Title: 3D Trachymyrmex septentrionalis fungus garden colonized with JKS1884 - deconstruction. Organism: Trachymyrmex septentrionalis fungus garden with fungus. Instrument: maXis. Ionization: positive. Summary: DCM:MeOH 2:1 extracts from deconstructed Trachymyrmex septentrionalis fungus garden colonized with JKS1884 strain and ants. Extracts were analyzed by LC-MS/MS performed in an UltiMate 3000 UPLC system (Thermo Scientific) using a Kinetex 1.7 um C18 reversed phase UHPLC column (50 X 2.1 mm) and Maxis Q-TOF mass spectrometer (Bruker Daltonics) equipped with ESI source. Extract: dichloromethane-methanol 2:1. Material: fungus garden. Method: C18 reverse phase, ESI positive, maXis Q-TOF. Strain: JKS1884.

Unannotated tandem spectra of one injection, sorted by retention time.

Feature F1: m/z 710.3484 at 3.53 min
(385.149,999)
(248.092,558)
(220.100,448)
(498.235,376)
(213.123,263)
(386.160,160)
(249.096,131)
(471.246,87)
(357.146,83)
(499.246,79)
(214.126,69)
(234.114,65)
(435.173,60)
(400.140,59)
(433.182,58)
(255.105,58)
(231.171,56)
(174.105,55)
(229.165,55)
(189.131,54)
(550.701,52)
(260.159,51)

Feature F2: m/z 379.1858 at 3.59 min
(220.098,999)
(234.112,327)
(178.050,260)
(166.050,140)
(221.099,122)
(220.064,69)
(377.197,50)
(235.117,47)
(179.056,22)

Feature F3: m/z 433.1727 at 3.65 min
(433.171,999)
(418.152,144)
(335.153,100)
(123.120,93)
(213.118,85)
(257.124,75)
(177.059,66)
(107.091,63)
(247.074,63)
(258.134,56)
(311.824,56)
(107.051,53)
(418.217,53)
(95.086,50)
(248.091,50)
(256.177,49)
(227.138,48)
(308.076,48)
(417.225,47)
(98.952,46)
(202.073,46)
(207.114,46)

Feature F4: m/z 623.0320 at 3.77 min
(623.031,999)
(540.005,991)
(477.989,372)
(558.016,327)
(393.971,242)
(475.993,224)
(455.987,205)
(415.971,164)
(413.975,144)
(541.008,115)
(331.953,101)
(351.961,88)
(457.981,72)
(289.945,62)
(290.927,52)
(329.957,50)
(353.953,49)
(478.983,49)
(269.937,47)
(287.947,45)
(291.939,42)
(395.965,42)

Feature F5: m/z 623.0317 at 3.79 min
(623.032,999)
(540.006,936)
(477.989,391)
(558.016,299)
(475.993,216)
(393.971,216)
(455.984,181)
(413.976,153)
(415.970,138)
(331.952,112)
(541.006,110)
(351.959,82)
(289.945,62)
(457.985,58)
(478.989,52)
(373.962,47)
(559.017,47)
(269.939,42)
(329.956,42)
(395.964,40)
(353.955,40)
(391.974,40)

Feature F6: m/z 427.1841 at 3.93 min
(234.112,999)
(266.082,946)
(178.050,567)
(192.064,273)
(235.113,200)
(267.083,185)
(179.050,61)
(173.134,55)
(185.029,50)
(264.073,50)
(268.100,48)
(227.136,43)
(202.111,41)
(193.075,40)
(220.080,40)
(265.081,40)
(137.134,37)
(164.028,34)
(340.085,34)
(105.076,33)
(95.087,33)
(276.106,33)

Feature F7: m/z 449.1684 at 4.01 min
(336.079,999)
(449.171,244)
(337.086,237)
(290.077,118)
(161.099,105)
(359.244,104)
(177.054,102)
(268.095,98)
(136.059,95)
(334.240,89)
(447.221,86)
(447.194,77)
(107.089,66)
(351.225,65)
(222.006,64)
(285.186,64)
(207.099,63)
(121.095,62)
(254.187,62)
(252.085,60)
(145.027,58)
(368.170,57)

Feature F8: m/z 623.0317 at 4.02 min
(540.006,999)
(623.032,898)
(213.123,414)
(477.989,391)
(558.016,363)
(268.097,360)
(393.970,264)
(475.994,233)
(455.986,215)
(413.976,161)
(415.970,126)
(541.007,125)
(296.092,112)
(331.953,108)
(269.100,96)
(351.959,90)
(457.985,79)
(289.943,66)
(373.964,51)
(291.937,50)
(478.990,48)
(559.018,48)

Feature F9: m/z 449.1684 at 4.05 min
(336.084,999)
(178.060,355)
(177.059,337)
(175.040,307)
(145.035,288)
(447.207,212)
(125.099,195)
(117.035,177)
(179.057,155)
(151.075,147)
(371.257,130)
(150.066,125)
(192.117,125)
(446.264,125)
(120.069,123)
(384.168,123)
(447.282,120)
(136.062,117)
(209.117,116)
(253.157,114)
(353.814,114)
(187.040,111)

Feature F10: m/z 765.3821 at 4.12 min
(244.127,999)
(268.097,717)
(296.091,539)
(409.174,226)
(297.094,168)
(245.137,133)
(147.077,126)
(269.098,114)
(215.137,77)
(277.182,71)
(120.083,65)
(148.082,63)
(266.081,63)
(623.064,63)
(511.294,62)
(279.136,57)
(677.972,57)
(364.232,56)
(427.254,56)
(229.148,55)
(721.952,55)
(310.187,55)

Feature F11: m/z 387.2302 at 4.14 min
(387.228,999)
(101.019,371)
(171.096,317)
(201.104,250)
(271.145,207)
(202.105,140)
(385.217,129)
(199.130,125)
(140.146,123)
(127.038,114)
(255.118,104)
(200.126,98)
(225.107,97)
(253.085,97)
(102.016,95)
(194.156,81)
(125.096,77)
(159.119,76)
(207.099,75)
(211.084,72)
(231.070,68)
(121.104,67)

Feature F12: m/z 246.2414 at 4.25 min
(246.241,999)
(228.231,350)
(107.087,131)
(106.093,98)
(165.093,65)
(147.083,61)
(196.126,61)
(184.081,55)
(184.207,54)
(159.116,49)
(233.072,49)
(150.080,48)
(117.071,47)
(187.066,44)
(195.066,44)
(201.010,42)
(148.079,41)
(151.082,41)
(159.082,41)
(175.039,41)
(219.092,41)
(170.999,41)

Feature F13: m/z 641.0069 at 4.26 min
(602.022,999)
(639.379,760)
(608.341,422)
(590.319,413)
(609.330,401)
(449.249,379)
(641.007,326)
(346.065,221)
(333.179,209)
(204.098,201)
(591.345,170)
(341.086,168)
(375.217,168)
(622.025,162)
(213.122,160)
(397.076,160)
(426.211,160)
(431.231,158)
(638.211,158)
(639.328,158)
(201.124,156)
(603.031,152)

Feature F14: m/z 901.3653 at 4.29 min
(901.365,999)
(277.179,69)
(169.102,36)
(258.146,29)
(513.324,25)
(644.009,23)
(120.083,21)
(277.148,21)
(530.148,21)
(339.128,21)
(278.180,21)
(285.176,20)
(484.209,20)
(609.227,20)
(363.174,20)
(533.148,20)
(837.219,20)
(554.191,19)
(259.932,19)
(571.281,19)
(445.119,18)
(513.275,18)

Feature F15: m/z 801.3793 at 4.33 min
(801.381,999)
(516.246,46)
(393.204,41)
(387.167,30)
(506.286,26)
(95.088,25)
(163.114,25)
(355.150,23)
(297.132,22)
(227.183,21)
(369.134,21)
(203.096,19)
(296.076,19)
(351.183,18)
(403.148,18)
(411.231,17)
(423.173,17)
(431.210,17)
(445.260,17)
(539.304,17)
(306.114,17)
(695.938,17)

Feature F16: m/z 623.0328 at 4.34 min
(623.032,999)
(540.006,923)
(477.988,352)
(558.016,313)
(475.993,209)
(393.970,196)
(455.988,187)
(413.976,153)
(415.970,135)
(331.953,117)
(541.009,101)
(289.945,77)
(351.959,69)
(457.983,57)
(353.954,49)
(291.938,46)
(478.991,42)
(373.963,40)
(287.947,36)
(559.021,36)

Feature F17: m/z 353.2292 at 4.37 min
(353.230,999)
(229.066,101)
(247.094,100)
(209.132,90)
(214.174,75)
(213.157,58)
(188.111,58)
(209.161,57)
(111.080,56)
(173.131,56)
(95.081,55)
(116.067,55)
(331.212,54)
(305.211,53)
(185.122,51)
(261.218,51)
(221.151,50)
(230.080,50)
(272.144,50)
(205.125,49)
(273.095,47)
(217.097,47)

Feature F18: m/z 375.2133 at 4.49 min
(375.212,999)
(299.204,392)
(173.134,306)
(271.203,232)
(253.199,219)
(211.151,201)
(357.207,182)
(373.194,164)
(175.147,154)
(289.212,154)
(213.167,151)
(147.116,141)
(175.112,140)
(202.103,134)
(187.147,124)
(160.117,108)
(189.160,102)
(133.105,101)
(201.170,99)
(185.129,97)
(347.199,95)
(161.131,91)

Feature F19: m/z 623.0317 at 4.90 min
(540.007,999)
(623.034,967)
(477.989,375)
(558.017,334)
(393.972,223)
(475.994,212)
(455.988,202)
(413.977,145)
(541.009,129)
(415.972,126)
(331.954,113)
(289.943,90)
(351.959,81)
(457.982,65)
(478.989,48)
(559.023,45)
(333.952,44)
(287.949,43)
(373.966,42)
(329.958,35)
(353.955,34)
(269.940,34)

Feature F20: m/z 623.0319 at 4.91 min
(540.006,999)
(623.032,910)
(477.991,369)
(558.015,318)
(393.970,247)
(475.992,235)
(455.988,216)
(413.977,134)
(541.008,128)
(331.954,126)
(415.974,121)
(351.961,70)
(289.944,68)
(457.983,66)
(353.953,48)
(329.959,45)
(411.980,42)
(290.928,42)
(373.964,40)
(333.949,39)
(291.938,39)
(395.965,39)

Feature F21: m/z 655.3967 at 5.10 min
(357.206,999)
(339.190,151)
(358.215,125)
(359.211,116)
(340.199,114)
(133.103,111)
(333.199,108)
(343.186,102)
(511.310,88)
(349.199,78)
(347.134,73)
(145.025,72)
(337.190,72)
(338.230,69)
(181.116,68)
(207.052,68)
(273.114,66)
(123.087,63)
(278.163,63)
(229.141,62)
(283.016,62)
(333.077,62)

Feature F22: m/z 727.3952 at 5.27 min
(247.086,999)
(229.076,616)
(273.101,479)
(259.086,304)
(255.091,260)
(217.074,236)
(231.090,212)
(271.083,200)
(257.069,175)
(283.083,166)
(211.064,153)
(245.070,146)
(215.059,132)
(241.074,130)
(233.072,126)
(227.060,124)
(203.058,124)
(257.105,109)
(365.164,108)
(199.062,96)
(272.088,95)
(383.185,90)

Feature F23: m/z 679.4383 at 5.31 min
(335.219,999)
(333.203,181)
(369.197,169)
(207.098,141)
(336.221,129)
(221.115,120)
(349.186,111)
(351.189,111)
(367.245,108)
(367.207,96)
(331.193,75)
(334.211,68)
(247.093,64)
(291.125,59)
(261.105,56)
(231.091,54)
(370.196,53)
(333.161,49)
(366.186,48)
(383.179,47)
(331.170,46)
(365.231,44)

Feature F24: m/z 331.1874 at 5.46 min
(331.186,999)
(171.123,104)
(105.073,98)
(129.070,96)
(277.219,88)
(95.091,87)
(194.160,76)
(151.112,69)
(197.134,69)
(120.082,64)
(180.110,64)
(201.162,63)
(247.083,62)
(195.141,61)
(236.053,60)
(197.050,59)
(151.151,57)
(191.104,57)
(131.085,56)
(163.111,56)
(147.116,55)
(207.123,55)

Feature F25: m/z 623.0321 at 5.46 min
(540.007,999)
(623.032,995)
(477.989,394)
(558.016,317)
(393.970,229)
(475.993,222)
(455.988,189)
(413.975,148)
(415.972,141)
(331.953,127)
(541.010,117)
(351.961,86)
(289.943,71)
(478.985,53)
(457.984,51)
(353.956,47)
(287.947,45)
(395.965,42)
(291.939,41)
(333.950,40)

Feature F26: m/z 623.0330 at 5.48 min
(540.006,999)
(623.033,908)
(477.987,405)
(558.016,342)
(393.970,236)
(475.993,208)
(455.986,190)
(413.976,143)
(415.972,142)
(331.952,112)
(541.008,98)
(351.960,91)
(289.943,74)
(318.302,70)
(457.985,68)
(287.948,59)
(559.021,54)
(373.964,43)
(329.957,43)
(353.955,41)
(478.986,37)
(395.969,37)

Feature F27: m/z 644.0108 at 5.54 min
(331.188,999)
(333.202,408)
(335.216,348)
(332.191,210)
(644.003,79)
(602.027,64)
(336.219,58)
(318.301,51)
(145.035,49)
(318.277,49)
(334.192,47)
(263.159,42)
(642.359,42)
(239.181,40)
(307.180,37)
(303.235,36)
(179.104,36)
(331.239,35)
(164.996,34)
(151.076,33)
(245.119,33)
(245.084,33)

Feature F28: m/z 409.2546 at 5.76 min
(321.168,999)
(169.047,174)
(322.168,164)
(280.162,153)
(293.171,132)
(226.120,106)
(209.113,62)
(281.148,61)
(183.064,58)
(225.113,58)
(212.091,55)
(149.134,50)
(229.136,49)
(160.122,48)
(281.176,48)
(369.284,47)
(206.094,47)
(256.141,44)
(323.132,44)
(158.105,43)
(214.105,43)
(197.133,43)

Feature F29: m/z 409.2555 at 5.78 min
(281.135,999)
(169.047,658)
(280.164,342)
(156.038,239)
(321.165,211)
(211.091,92)
(183.063,89)
(282.149,85)
(226.119,76)
(225.109,74)
(269.132,61)
(368.267,61)
(239.125,56)
(409.254,48)
(173.136,43)
(275.120,42)
(207.118,39)
(225.087,37)
(170.052,35)
(197.088,34)
(363.296,33)
(212.107,30)

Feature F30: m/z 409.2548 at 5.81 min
(321.167,999)
(281.134,268)
(322.171,118)
(169.049,96)
(321.125,54)
(293.174,51)
(225.114,48)
(409.256,41)
(282.137,36)
(141.091,36)
(113.021,30)
(277.223,28)
(223.145,26)
(281.076,24)
(259.204,23)
(211.147,23)
(186.055,23)
(391.237,22)
(262.177,22)
(333.240,21)
(119.081,20)
(277.139,20)
